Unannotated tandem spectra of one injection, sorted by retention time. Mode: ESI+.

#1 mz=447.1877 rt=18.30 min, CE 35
- 236.1764: 0.161
- 253.9913: 0.356
- 285.1646: 0.229
- 305.7871: 0.097
- 333.0947: 0.088
- 366.0950: 0.080
- 392.4265: 0.080
- 402.4708: 0.145
- 411.1367: 0.164
- 429.2018: 1.000

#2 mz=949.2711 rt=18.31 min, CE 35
- 302.1545: 0.055
- 317.1631: 0.786
- 479.0353: 0.222
- 787.0784: 1.000

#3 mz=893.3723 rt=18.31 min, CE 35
- 309.0968: 0.299
- 627.0569: 0.467
- 633.0279: 0.236
- 665.4407: 0.297
- 694.3710: 0.298
- 706.8690: 0.531
- 842.4359: 1.000
- 843.9597: 0.324
- 875.3527: 0.432
- 876.4770: 0.383

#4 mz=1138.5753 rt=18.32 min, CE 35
- 940.4493: 0.045
- 958.4664: 1.000
- 1081.9326: 0.042

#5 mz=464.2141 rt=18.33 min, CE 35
- 145.0789: 0.122
- 162.8892: 0.191
- 189.1133: 0.049
- 231.1541: 0.138
- 249.1304: 0.080
- 271.1335: 0.063
- 285.0163: 1.000
- 288.8976: 0.066
- 325.0350: 0.338
- 446.4460: 0.053

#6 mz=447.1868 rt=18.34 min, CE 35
- 222.0180: 0.279
- 250.2861: 0.353
- 254.0803: 0.688
- 384.0376: 0.395
- 400.9544: 0.307
- 411.2861: 0.649
- 427.2129: 0.261
- 429.1135: 1.000
- 429.7301: 0.550
- 437.8123: 0.551

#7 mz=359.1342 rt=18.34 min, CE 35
- 155.1883: 0.061
- 197.1617: 0.546
- 207.1307: 0.045
- 221.0600: 0.053
- 239.0801: 0.047
- 323.1588: 0.149
- 341.2116: 1.000
- 349.8428: 0.081

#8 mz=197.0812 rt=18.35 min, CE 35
- 139.1659: 0.085
- 155.0582: 1.000
- 179.0562: 0.244

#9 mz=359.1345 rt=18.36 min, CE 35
- 197.1616: 0.569
- 239.0144: 0.049
- 280.7156: 0.043
- 313.3077: 0.099
- 318.2863: 0.074
- 323.2234: 0.217
- 341.0822: 1.000
- 342.3004: 0.094
- 350.1531: 0.058
- 350.9270: 0.041

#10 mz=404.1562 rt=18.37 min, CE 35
- 175.0243: 0.154
- 207.1591: 0.360
- 224.9986: 1.000
- 241.9217: 0.099
- 328.1700: 0.095
- 360.2152: 0.154
- 361.2573: 0.122
- 386.3075: 0.452
- 388.6896: 0.130
- 394.6551: 0.115

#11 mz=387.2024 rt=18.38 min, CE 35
- 162.1249: 0.076
- 179.1039: 0.183
- 207.0135: 0.177
- 225.1043: 1.000
- 298.1993: 0.045
- 341.1739: 0.140
- 369.1567: 0.372
- 378.4005: 0.126

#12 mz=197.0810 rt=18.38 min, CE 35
- 139.1470: 0.084
- 155.1071: 1.000
- 179.1093: 0.239

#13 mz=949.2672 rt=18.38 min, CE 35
- 302.1230: 0.065
- 317.1666: 0.871
- 479.0958: 0.257
- 786.9995: 1.000
- 930.3761: 0.100

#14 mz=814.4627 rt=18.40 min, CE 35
- 574.3314: 0.262
- 605.2750: 0.058
- 634.3047: 1.000

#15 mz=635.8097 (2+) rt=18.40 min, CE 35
- 221.1869: 0.131
- 397.0499: 0.145
- 415.4592: 0.137
- 473.2115: 0.140
- 474.1378: 0.128
- 554.3477: 0.110
- 574.6339: 0.138
- 575.4775: 0.653
- 617.4472: 1.000
- 618.4926: 0.293

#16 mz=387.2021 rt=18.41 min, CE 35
- 137.1379: 0.060
- 179.2260: 0.124
- 206.9477: 0.212
- 225.1037: 1.000
- 341.1841: 0.171
- 350.7148: 0.056
- 351.3790: 0.059
- 369.1953: 0.348
- 370.2130: 0.061
- 378.3060: 0.087

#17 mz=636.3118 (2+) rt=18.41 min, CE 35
- 468.1667: 0.108
- 475.3389: 0.131
- 575.4193: 0.183
- 576.3425: 0.386
- 600.2664: 0.218
- 608.0019: 0.188
- 617.3727: 0.550
- 618.2761: 1.000
- 624.0518: 0.101
- 848.2893: 0.091

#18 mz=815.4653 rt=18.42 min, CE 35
- 574.2458: 0.055
- 575.3795: 0.196
- 606.3403: 0.070
- 634.5620: 0.282
- 635.3940: 1.000

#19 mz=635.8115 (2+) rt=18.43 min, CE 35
- 221.1827: 0.064
- 397.3199: 0.070
- 423.1516: 0.067
- 474.1685: 0.068
- 546.4843: 0.055
- 574.9404: 0.101
- 575.5555: 0.575
- 606.1334: 0.079
- 617.3365: 1.000
- 618.4491: 0.288

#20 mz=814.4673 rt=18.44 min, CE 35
- 574.2877: 0.271
- 605.1894: 0.069
- 634.3130: 1.000

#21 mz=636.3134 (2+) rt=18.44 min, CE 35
- 255.4148: 0.115
- 397.4222: 0.069
- 418.2826: 0.074
- 474.2900: 0.189
- 575.5499: 0.135
- 576.5222: 0.274
- 617.1734: 0.337
- 618.3730: 1.000
- 738.6503: 0.101
- 777.5800: 0.099

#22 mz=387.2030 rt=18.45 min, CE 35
- 135.0829: 0.076
- 137.1498: 0.161
- 189.1845: 0.087
- 207.0096: 0.439
- 225.0571: 1.000
- 341.1632: 0.045
- 351.2245: 0.078
- 369.0201: 0.247

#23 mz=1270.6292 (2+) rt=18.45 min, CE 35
- 1090.4250: 1.000

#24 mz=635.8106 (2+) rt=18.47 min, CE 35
- 221.1100: 0.094
- 397.2399: 0.198
- 415.2751: 0.187
- 465.3102: 0.107
- 473.3493: 0.082
- 474.2850: 0.168
- 575.3635: 0.406
- 589.7544: 0.084
- 617.3114: 1.000
- 618.4078: 0.279

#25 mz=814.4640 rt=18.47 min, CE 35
- 574.4391: 0.244
- 605.2527: 0.062
- 634.3400: 1.000

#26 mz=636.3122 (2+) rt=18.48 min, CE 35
- 414.2632: 0.105
- 424.4489: 0.122
- 474.3110: 0.244
- 475.2481: 0.150
- 483.0137: 0.138
- 549.6541: 0.106
- 554.8292: 0.241
- 600.0282: 0.241
- 604.2979: 0.273
- 618.1620: 1.000

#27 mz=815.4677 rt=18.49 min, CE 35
- 574.4436: 0.076
- 575.3893: 0.208
- 606.3713: 0.077
- 634.5562: 0.283
- 635.4741: 1.000

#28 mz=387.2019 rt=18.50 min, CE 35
- 123.1045: 0.117
- 207.2511: 0.303
- 225.1393: 0.709
- 333.1438: 0.106
- 351.1903: 0.586
- 369.2105: 1.000

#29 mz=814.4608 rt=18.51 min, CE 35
- 574.3026: 0.212
- 605.0945: 0.065
- 634.4073: 1.000

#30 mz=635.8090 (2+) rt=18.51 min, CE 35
- 221.0901: 0.194
- 397.2890: 0.099
- 465.0603: 0.104
- 474.2798: 0.096
- 482.3405: 0.143
- 506.1631: 0.126
- 554.7661: 0.115
- 558.4039: 0.096
- 617.2264: 1.000
- 618.0923: 0.218

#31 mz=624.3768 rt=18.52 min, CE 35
- 606.3498: 1.000

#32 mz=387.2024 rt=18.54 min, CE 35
- 123.1632: 0.098
- 207.2069: 0.276
- 225.1154: 0.757
- 333.2263: 0.170
- 351.2035: 0.675
- 369.0741: 1.000

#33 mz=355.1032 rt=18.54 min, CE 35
- 163.1595: 1.000
- 169.0690: 0.126
- 179.1887: 0.638
- 221.1002: 0.371
- 262.7527: 0.205
- 310.2794: 0.134
- 319.1326: 0.467
- 327.7699: 0.138
- 337.1718: 0.748
- 346.0639: 0.301

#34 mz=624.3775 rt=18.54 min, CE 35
- 606.3756: 1.000

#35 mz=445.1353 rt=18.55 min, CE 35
- 177.1697: 0.285
- 255.2288: 0.442
- 256.2421: 0.343
- 268.9253: 0.372
- 273.2062: 0.974
- 283.2106: 0.204
- 353.1029: 0.368
- 401.4686: 0.312
- 427.3814: 1.000
- 428.2877: 0.229

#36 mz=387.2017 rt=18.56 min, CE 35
- 123.1482: 0.104
- 207.1453: 0.249
- 225.1788: 0.608
- 333.2477: 0.169
- 351.1418: 0.622
- 369.1761: 1.000

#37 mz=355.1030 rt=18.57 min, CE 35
- 105.0325: 0.082
- 163.0812: 0.613
- 169.1507: 0.061
- 179.1746: 1.000
- 215.1050: 0.075
- 221.0630: 0.340
- 309.9685: 0.314
- 319.0974: 0.283
- 337.3001: 0.354
- 338.3992: 0.184

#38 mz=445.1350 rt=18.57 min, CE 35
- 177.1815: 0.368
- 255.1985: 0.331
- 269.0000: 0.214
- 273.3146: 0.283
- 283.0623: 0.492
- 353.0443: 0.704
- 413.1936: 0.157
- 426.8686: 1.000
- 427.6648: 0.507
- 428.5096: 0.131

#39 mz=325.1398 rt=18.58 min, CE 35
- 191.0730: 0.139
- 307.1461: 1.000

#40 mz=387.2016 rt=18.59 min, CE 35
- 207.1356: 0.273
- 225.1230: 0.604
- 333.0813: 0.148
- 351.2171: 0.645
- 369.1079: 1.000

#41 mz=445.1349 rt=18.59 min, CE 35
- 177.0648: 0.409
- 233.0830: 0.162
- 268.8471: 0.304
- 271.1823: 0.323
- 283.2346: 0.136
- 353.1208: 0.602
- 399.3568: 0.222
- 409.1428: 0.192
- 427.1910: 1.000
- 428.2236: 0.310

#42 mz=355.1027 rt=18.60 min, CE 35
- 163.0774: 0.417
- 169.2080: 0.080
- 177.0881: 0.068
- 179.0266: 1.000
- 215.1036: 0.073
- 221.1393: 0.412
- 263.0068: 0.079
- 319.1980: 0.353
- 337.1500: 0.284
- 345.8962: 0.066

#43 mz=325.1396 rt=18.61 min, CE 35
- 191.0898: 0.143
- 307.1548: 1.000

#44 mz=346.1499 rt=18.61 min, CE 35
- 163.0344: 0.061
- 166.9968: 0.092
- 184.1062: 0.044
- 292.7873: 0.046
- 328.1956: 0.135
- 328.8730: 1.000

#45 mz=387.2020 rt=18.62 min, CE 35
- 149.1832: 0.043
- 207.1008: 0.422
- 225.0562: 0.595
- 333.1111: 0.160
- 351.2208: 0.549
- 369.1519: 1.000

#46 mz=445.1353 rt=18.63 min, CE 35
- 177.1545: 0.919
- 243.1459: 0.177
- 332.7891: 0.200
- 339.1673: 0.131
- 353.1106: 0.962
- 357.1917: 0.136
- 365.1679: 0.192
- 373.3918: 0.120
- 427.3817: 1.000
- 435.8261: 0.290

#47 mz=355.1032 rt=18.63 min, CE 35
- 163.0676: 0.199
- 168.9716: 0.107
- 179.1999: 1.000
- 215.1110: 0.244
- 221.1414: 0.293
- 263.0758: 0.114
- 309.0421: 0.113
- 309.9070: 0.292
- 319.1928: 0.337
- 337.0409: 0.369

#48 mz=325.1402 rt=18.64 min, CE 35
- 191.1739: 0.139
- 204.0915: 0.052
- 268.1365: 0.062
- 269.1883: 0.040
- 307.1159: 1.000

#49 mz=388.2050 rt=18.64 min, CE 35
- 194.1383: 0.081
- 207.0414: 0.119
- 208.1028: 0.230
- 212.0511: 0.185
- 225.1861: 0.185
- 226.1728: 0.345
- 334.1398: 0.096
- 352.2295: 0.453
- 369.9708: 1.000
- 371.1647: 0.235

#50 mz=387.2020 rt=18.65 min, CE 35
- 207.1713: 1.000
- 225.2310: 0.566
- 333.0294: 0.121
- 351.2614: 0.414
- 368.9784: 0.965

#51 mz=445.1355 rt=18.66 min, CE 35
- 161.0565: 0.235
- 177.1171: 0.714
- 243.1425: 0.300
- 268.8353: 0.202
- 353.0331: 0.465
- 374.3431: 0.216
- 395.3185: 0.453
- 424.0360: 0.220
- 427.2602: 1.000
- 428.2327: 0.761

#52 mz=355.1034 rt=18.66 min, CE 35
- 105.1253: 0.220
- 163.0647: 0.209
- 179.0879: 1.000
- 197.0987: 0.183
- 215.2000: 0.193
- 221.1957: 0.485
- 263.2248: 0.197
- 309.9529: 0.549
- 319.1687: 0.307
- 337.0620: 0.416

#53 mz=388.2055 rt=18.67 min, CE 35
- 194.2071: 0.523
- 207.1532: 0.127
- 208.2120: 0.342
- 212.1727: 0.239
- 226.0321: 0.193
- 334.1114: 0.106
- 352.1829: 0.210
- 370.0669: 1.000
- 371.1888: 0.246
- 378.9563: 0.122

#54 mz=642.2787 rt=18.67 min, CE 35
- 269.2089: 0.079
- 356.0748: 0.071
- 374.2108: 0.122
- 443.2174: 0.100
- 456.2961: 0.075
- 606.1703: 0.082
- 624.0828: 1.000

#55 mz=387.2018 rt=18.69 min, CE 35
- 123.1157: 0.049
- 149.1235: 0.112
- 165.1883: 0.075
- 189.1996: 0.135
- 207.1366: 1.000
- 224.9575: 0.562
- 333.1298: 0.063
- 351.1410: 0.237
- 368.2533: 0.232
- 369.1220: 0.763

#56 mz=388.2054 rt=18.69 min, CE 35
- 120.0656: 0.099
- 194.0860: 0.845
- 207.1857: 0.134
- 212.1541: 0.478
- 226.0910: 0.084
- 296.1415: 0.146
- 352.0278: 0.199
- 368.1007: 0.079
- 370.0386: 1.000
- 371.1113: 0.285

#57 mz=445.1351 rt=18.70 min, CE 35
- 255.1663: 0.429
- 256.2805: 0.504
- 269.1187: 0.350
- 273.2568: 0.939
- 274.2928: 0.333
- 357.3697: 0.284
- 364.1145: 0.268
- 427.0981: 1.000
- 428.3026: 0.241
- 435.9161: 0.746

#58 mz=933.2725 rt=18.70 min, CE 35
- 301.1786: 0.115
- 302.1907: 0.041
- 317.0892: 0.641
- 479.0510: 0.179
- 771.0605: 1.000

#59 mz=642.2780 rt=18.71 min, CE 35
- 269.2027: 0.060
- 356.0900: 0.078
- 374.1866: 0.107
- 443.1649: 0.085
- 456.2421: 0.076
- 606.0884: 0.085
- 614.3082: 0.047
- 624.1350: 1.000

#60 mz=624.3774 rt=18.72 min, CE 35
- 606.3356: 1.000

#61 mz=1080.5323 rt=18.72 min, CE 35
- 426.3492: 0.057
- 444.4285: 0.662
- 462.2373: 0.138
- 606.3761: 0.400
- 624.3070: 0.075
- 768.3574: 0.087
- 900.3661: 0.084
- 930.4255: 0.268
- 948.4124: 0.088
- 1062.4700: 1.000

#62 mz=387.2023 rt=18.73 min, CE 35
- 149.1165: 0.101
- 203.2242: 0.069
- 207.0582: 1.000
- 225.1354: 0.480
- 306.0016: 0.079
- 306.7773: 0.061
- 333.0671: 0.088
- 340.9996: 0.076
- 351.1092: 0.256
- 369.0065: 0.899

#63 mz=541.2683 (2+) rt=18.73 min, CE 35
- 491.4433: 0.235
- 497.7143: 0.051
- 509.7197: 0.149
- 525.8223: 0.104
- 680.2559: 0.114
- 736.3077: 0.858
- 736.9319: 1.000

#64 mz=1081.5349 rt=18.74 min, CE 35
- 444.3550: 0.433
- 445.3753: 0.470
- 463.2870: 0.069
- 606.3751: 0.185
- 607.3931: 0.274
- 901.4929: 0.077
- 931.4530: 0.363
- 949.4583: 0.085
- 1062.9548: 0.287
- 1063.5790: 1.000

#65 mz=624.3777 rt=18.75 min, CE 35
- 606.3860: 1.000

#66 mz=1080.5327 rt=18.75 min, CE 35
- 426.3710: 0.063
- 444.3165: 0.600
- 462.2780: 0.089
- 606.3663: 0.319
- 624.3296: 0.080
- 900.4766: 0.063
- 918.3746: 0.048
- 930.4404: 0.277
- 948.3014: 0.084
- 1062.4481: 1.000

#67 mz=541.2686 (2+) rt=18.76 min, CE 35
- 491.5460: 0.097
- 509.8633: 0.124
- 525.9470: 0.051
- 680.1933: 0.041
- 736.7859: 1.000

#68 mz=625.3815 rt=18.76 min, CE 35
- 607.3611: 1.000

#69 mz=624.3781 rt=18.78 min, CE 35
- 606.3221: 1.000

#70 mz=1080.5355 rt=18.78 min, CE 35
- 444.3194: 0.697
- 462.4055: 0.082
- 606.3268: 0.385
- 624.4578: 0.083
- 768.4033: 0.076
- 900.5487: 0.063
- 930.5039: 0.262
- 948.3882: 0.103
- 1062.4229: 1.000

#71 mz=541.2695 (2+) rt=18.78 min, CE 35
- 491.4344: 0.138
- 497.8234: 0.053
- 509.7750: 0.108
- 525.8011: 0.052
- 736.6366: 1.000

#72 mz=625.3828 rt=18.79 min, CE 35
- 607.3769: 1.000

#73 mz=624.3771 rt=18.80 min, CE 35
- 606.3260: 1.000

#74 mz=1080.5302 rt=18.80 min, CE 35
- 444.3063: 0.629
- 462.2554: 0.057
- 606.3325: 0.324
- 624.4427: 0.053
- 768.3895: 0.052
- 900.4664: 0.059
- 918.3827: 0.049
- 930.4309: 0.271
- 948.3018: 0.057
- 1062.4716: 1.000

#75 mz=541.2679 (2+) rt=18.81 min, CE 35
- 491.5237: 0.103
- 510.1288: 0.062
- 525.7241: 0.059
- 680.1415: 0.054
- 736.6162: 1.000
- 737.4055: 0.066

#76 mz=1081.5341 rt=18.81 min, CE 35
- 444.2886: 0.349
- 445.3277: 0.329
- 606.4162: 0.142
- 607.3698: 0.209
- 625.4091: 0.052
- 769.4452: 0.050
- 930.5449: 0.053
- 931.5399: 0.241
- 949.4209: 0.069
- 1063.3458: 1.000

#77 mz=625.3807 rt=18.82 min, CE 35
- 607.3691: 1.000

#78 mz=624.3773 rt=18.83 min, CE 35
- 606.3477: 1.000

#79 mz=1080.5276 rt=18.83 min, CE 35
- 426.3552: 0.068
- 444.4130: 0.628
- 462.2864: 0.083
- 606.4605: 0.380
- 624.3314: 0.072
- 768.5648: 0.065
- 900.4139: 0.076
- 930.3816: 0.312
- 948.3789: 0.092
- 1062.4648: 1.000

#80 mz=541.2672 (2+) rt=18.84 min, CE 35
- 491.3417: 0.122
- 509.7448: 0.094
- 525.6722: 0.091
- 680.1623: 0.041
- 736.5543: 1.000
- 737.4200: 0.048

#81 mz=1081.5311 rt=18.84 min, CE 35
- 444.3582: 0.309
- 445.3621: 0.385
- 462.2767: 0.066
- 463.2942: 0.058
- 606.3317: 0.188
- 607.4772: 0.284
- 901.2590: 0.076
- 931.4077: 0.295
- 949.3083: 0.056
- 1063.4431: 1.000

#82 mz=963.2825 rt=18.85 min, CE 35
- 315.0486: 0.050
- 331.1050: 0.824
- 493.0845: 0.227
- 801.0375: 1.000

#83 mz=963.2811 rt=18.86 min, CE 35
- 315.0561: 0.050
- 331.1445: 0.810
- 493.0441: 0.240
- 801.0153: 1.000

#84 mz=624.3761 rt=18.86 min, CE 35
- 606.3350: 1.000

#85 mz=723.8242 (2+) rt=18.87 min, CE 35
- 485.4132: 0.362
- 547.2455: 0.727
- 562.1125: 0.467
- 649.3277: 0.484
- 676.4743: 0.428
- 705.2742: 1.000
- 706.1658: 0.555
- 875.5683: 0.741
- 951.5964: 0.682
- 1135.1359: 0.425

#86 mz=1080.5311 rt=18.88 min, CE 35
- 426.3051: 0.072
- 444.3829: 0.596
- 462.3010: 0.080
- 606.4276: 0.336
- 624.2416: 0.054
- 900.3866: 0.079
- 918.4142: 0.067
- 930.5747: 0.255
- 948.3961: 0.074
- 1062.4250: 1.000

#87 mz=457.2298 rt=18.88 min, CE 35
- 207.0408: 0.205
- 281.2776: 0.206
- 295.2819: 0.322
- 316.3112: 0.588
- 409.1816: 0.181
- 413.3094: 0.220
- 429.2270: 0.373
- 439.0127: 1.000
- 439.9906: 0.742
- 447.9547: 0.315

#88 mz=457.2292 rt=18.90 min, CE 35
- 281.1366: 0.314
- 295.2318: 0.563
- 316.3182: 1.000
- 341.9399: 0.299
- 394.9234: 0.254
- 411.0042: 0.204
- 429.2320: 0.558
- 439.1279: 0.590
- 440.1315: 0.628
- 448.7853: 0.198

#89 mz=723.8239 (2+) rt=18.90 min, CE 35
- 449.4253: 0.285
- 476.1164: 0.227
- 539.6522: 0.231
- 547.5493: 0.360
- 561.3054: 0.252
- 623.9216: 0.255
- 663.4930: 0.309
- 703.7086: 0.341
- 705.3221: 1.000
- 1056.8503: 0.437

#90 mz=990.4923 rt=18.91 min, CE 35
- 606.3151: 0.222
- 666.3586: 0.298
- 750.3911: 0.137
- 767.8848: 0.054
- 768.5147: 0.344
- 810.3737: 0.119
- 828.4613: 0.171
- 912.3782: 0.073
- 930.4076: 1.000
- 972.3936: 0.106

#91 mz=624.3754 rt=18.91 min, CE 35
- 606.3779: 1.000

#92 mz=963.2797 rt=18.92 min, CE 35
- 315.1509: 0.048
- 317.1449: 0.104
- 331.1536: 0.702
- 493.0922: 0.157
- 639.1063: 0.060
- 801.1041: 1.000

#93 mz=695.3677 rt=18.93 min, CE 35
- 222.1255: 0.787
- 236.2457: 0.048
- 293.2036: 1.000
- 457.2920: 0.268
- 474.3089: 0.457
- 513.3909: 0.128
- 531.2681: 0.511
- 677.3754: 0.223
- 678.4051: 0.432

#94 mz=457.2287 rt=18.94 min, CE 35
- 207.2327: 0.233
- 315.0154: 0.454
- 316.1824: 0.635
- 358.3915: 0.175
- 412.2632: 0.310
- 415.8050: 0.201
- 429.2334: 0.606
- 430.3008: 0.356
- 439.1558: 1.000
- 440.3042: 0.236

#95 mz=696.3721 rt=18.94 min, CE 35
- 222.1684: 0.864
- 223.2396: 0.475
- 293.1983: 1.000
- 294.2932: 0.727
- 458.2465: 0.377
- 474.2504: 0.287
- 475.3101: 0.513
- 532.3764: 0.580
- 678.4417: 0.394
- 679.3983: 0.600

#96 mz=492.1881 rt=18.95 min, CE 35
- 177.1393: 0.077
- 312.0813: 0.191
- 330.2029: 0.204
- 474.0567: 1.000

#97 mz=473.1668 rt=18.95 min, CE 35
- 172.9674: 0.271
- 253.2842: 0.202
- 281.0710: 0.295
- 292.9290: 0.208
- 299.1334: 0.237
- 307.2121: 0.262
- 335.0730: 0.216
- 344.2794: 0.192
- 455.4338: 1.000
- 463.9118: 0.227

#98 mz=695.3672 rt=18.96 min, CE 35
- 222.1824: 0.757
- 293.2164: 1.000
- 457.2790: 0.306
- 474.3126: 0.509
- 513.3712: 0.203
- 531.3463: 0.520
- 677.3713: 0.214
- 678.3880: 0.419

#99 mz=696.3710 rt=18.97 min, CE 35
- 222.1534: 0.906
- 223.1346: 0.380
- 293.1925: 1.000
- 294.2051: 0.831
- 458.2834: 0.344
- 475.3178: 0.623
- 514.2620: 0.259
- 532.4445: 0.599
- 678.3189: 0.280
- 679.3664: 0.765

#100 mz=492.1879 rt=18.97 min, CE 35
- 177.1077: 0.162
- 312.1235: 0.242
- 330.1515: 0.309
- 474.1070: 1.000

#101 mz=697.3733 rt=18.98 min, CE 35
- 222.1640: 0.996
- 223.1729: 0.549
- 293.2501: 0.912
- 294.2298: 1.000
- 295.2750: 0.432
- 475.2581: 0.531
- 476.3105: 0.562
- 533.4407: 0.661
- 679.5538: 0.544
- 680.5061: 0.990

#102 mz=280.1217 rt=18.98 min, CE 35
- 120.1596: 0.116
- 244.1436: 0.166
- 262.0962: 1.000
- 263.1622: 0.060

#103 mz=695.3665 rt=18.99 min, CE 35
- 221.1808: 0.108
- 222.1608: 0.845
- 236.2128: 0.046
- 293.2282: 1.000
- 457.2318: 0.274
- 474.3474: 0.480
- 513.3246: 0.170
- 531.3902: 0.515
- 677.4373: 0.153
- 678.4136: 0.407

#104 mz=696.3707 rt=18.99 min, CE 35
- 222.1257: 0.989
- 223.1351: 0.361
- 293.1995: 1.000
- 294.2912: 0.667
- 458.3364: 0.298
- 474.2929: 0.290
- 475.2729: 0.589
- 532.3738: 0.582
- 678.4700: 0.382
- 679.3887: 0.521

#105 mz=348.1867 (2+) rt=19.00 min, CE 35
- 123.1477: 0.521
- 165.0622: 0.159
- 222.1642: 0.115
- 257.6018: 0.261
- 258.2282: 0.055
- 266.2699: 1.000
- 474.3000: 0.080
- 531.3326: 0.987
- 532.3380: 0.244

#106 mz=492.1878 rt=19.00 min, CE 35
- 145.1141: 0.043
- 177.0676: 0.300
- 312.1652: 0.335
- 330.1488: 0.684
- 456.3937: 0.086
- 474.1325: 1.000

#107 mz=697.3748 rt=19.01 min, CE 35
- 222.1696: 0.885
- 223.2208: 0.641
- 293.1989: 0.875
- 294.2636: 1.000
- 459.3250: 0.360
- 475.2365: 0.460
- 476.2758: 0.548
- 532.4440: 0.354
- 533.3501: 0.624
- 680.3959: 0.883

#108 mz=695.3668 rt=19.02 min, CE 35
- 222.1545: 0.612
- 236.2520: 0.057
- 293.1702: 1.000
- 457.2303: 0.284
- 474.2766: 0.491
- 513.3174: 0.156
- 531.2986: 0.474
- 677.5252: 0.212
- 678.3299: 0.390

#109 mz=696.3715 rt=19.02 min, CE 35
- 222.1644: 0.825
- 223.2441: 0.381
- 293.1792: 1.000
- 294.1889: 0.713
- 458.2443: 0.322
- 474.2556: 0.221
- 475.2946: 0.622
- 532.2873: 0.736
- 678.4291: 0.325
- 679.4648: 0.682

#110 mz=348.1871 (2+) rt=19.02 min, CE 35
- 123.0630: 0.471
- 165.1150: 0.171
- 222.1619: 0.124
- 257.6184: 0.320
- 266.2912: 1.000
- 474.2658: 0.075
- 531.2986: 0.977
- 532.3008: 0.195

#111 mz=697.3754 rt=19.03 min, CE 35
- 222.1696: 0.859
- 223.1653: 0.642
- 293.1316: 0.935
- 294.1945: 0.999
- 295.3170: 0.437
- 475.3046: 0.406
- 476.2588: 0.482
- 532.3987: 0.301
- 533.3919: 0.683
- 680.4598: 1.000

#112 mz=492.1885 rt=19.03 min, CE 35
- 145.0210: 0.059
- 177.1426: 0.478
- 312.1360: 0.233
- 330.1819: 1.000
- 456.3911: 0.086
- 474.1732: 0.670

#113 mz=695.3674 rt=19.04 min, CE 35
- 221.2542: 0.113
- 222.1331: 0.731
- 236.2270: 0.047
- 293.2278: 1.000
- 457.1989: 0.306
- 474.2977: 0.488
- 513.4038: 0.144
- 531.3104: 0.497
- 677.3542: 0.162
- 678.4362: 0.443

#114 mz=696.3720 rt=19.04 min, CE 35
- 222.1938: 0.754
- 223.1859: 0.371
- 293.1479: 1.000
- 294.1964: 0.647
- 458.3329: 0.291
- 474.2699: 0.274
- 475.3324: 0.417
- 532.3366: 0.546
- 678.3361: 0.272
- 679.2754: 0.657

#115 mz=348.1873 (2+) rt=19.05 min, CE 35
- 123.0957: 0.459
- 165.0956: 0.155
- 222.1395: 0.105
- 257.5631: 0.257
- 266.2608: 1.000
- 474.3286: 0.073
- 531.3494: 0.944
- 532.3864: 0.172

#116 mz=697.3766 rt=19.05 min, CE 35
- 222.1463: 0.812
- 223.1407: 0.701
- 293.1857: 0.930
- 294.2389: 0.968
- 295.2734: 0.495
- 475.2599: 0.409
- 476.3252: 0.577
- 532.3427: 0.404
- 533.3835: 0.729
- 680.3823: 1.000

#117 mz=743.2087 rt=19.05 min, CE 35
- 303.1696: 1.000
- 435.0635: 0.210
- 465.1354: 0.170
- 477.0696: 0.096
- 597.0494: 0.117
- 610.9008: 0.108
- 636.0434: 0.085
- 693.6420: 0.121
- 724.2731: 0.117
- 725.1675: 0.218

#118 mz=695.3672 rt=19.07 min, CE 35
- 221.2090: 0.080
- 222.2175: 0.729
- 236.2329: 0.046
- 293.2841: 1.000
- 457.2197: 0.322
- 474.2432: 0.418
- 513.2978: 0.152
- 531.2942: 0.485
- 677.5046: 0.207
- 678.4218: 0.405

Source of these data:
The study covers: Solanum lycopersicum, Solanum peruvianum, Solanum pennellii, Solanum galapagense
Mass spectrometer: LTQ-FT (Thermo Fisher Scientific)
Sample: cultivar: LA0372; tissue: fruit; organism: Solanum peruvianum
Project: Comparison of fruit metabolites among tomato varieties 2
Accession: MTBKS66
